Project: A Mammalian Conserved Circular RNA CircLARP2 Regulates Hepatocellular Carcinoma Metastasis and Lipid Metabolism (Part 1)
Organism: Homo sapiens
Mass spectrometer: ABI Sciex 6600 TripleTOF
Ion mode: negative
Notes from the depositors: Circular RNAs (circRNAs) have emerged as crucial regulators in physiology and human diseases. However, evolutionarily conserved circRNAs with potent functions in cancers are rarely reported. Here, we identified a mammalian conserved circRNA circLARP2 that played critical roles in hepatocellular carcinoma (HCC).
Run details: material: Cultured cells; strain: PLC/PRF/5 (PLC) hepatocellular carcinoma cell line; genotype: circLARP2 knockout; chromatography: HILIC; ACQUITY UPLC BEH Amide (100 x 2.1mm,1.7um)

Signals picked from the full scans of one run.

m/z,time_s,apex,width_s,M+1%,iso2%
64.046,314,1.1e3,5,-,-
1150.021,315,6.5e3,13,-,-
1137.040,315,5.3e3,7,-,-
1178.049,315,5.2e3,8,-,-
1085.568,315,4.4e3,2,-,-
1167.591,315,3.0e3,5,-,-
386.814,315,2.5e3,18,-,-
876.281,315,2.3e3,6,-,-
291.002,315,2.3e3,6,-,-
719.029,315,2.3e3,4,-,-
351.031,315,2.2e3,6,-,-
632.050,315,1.8e3,11,-,-
627.018,315,1.7e3,14,-,-
184.056,315,1.7e3,5,-,-
647.054,315,1.6e3,7,-,-
597.039,315,1.6e3,4,-,-
512.064,315,1.5e3,5,-,-
1168.086,315,1.5e3,11,-,-
865.020,315,1.3e3,5,-,-
1097.040,315,1.2e3,14,-,-
64.024,315,1.2e3,4,-,-
719.366,315,1.1e3,9,-,-
530.048,315,1.1e3,3,-,-
987.017,315,3.4e3,19,-,-
348.066,315,2.8e3,3,-,-
608.994,315,2.0e3,12,-,-
758.083,315,1.9e3,5,-,-
676.076,315,1.8e3,9,-,-
809.023,315,1.7e3,16,-,-
801.060,315,1.7e3,6,-,-
1180.083,315,1.2e3,3,-,-
729.060,315,1.2e3,7,-,-
784.032,315,1.1e3,7,-,-
365.028,315,1.1e3,7,-,-
390.032,316,7.4e3,14,-,-
1128.071,316,3.2e3,7,-,-
1167.032,316,3.0e3,5,-,-
463.006,316,2.4e3,4,-,-
637.054,316,2.4e3,9,-,-
1137.550,316,1.8e3,8,-,-
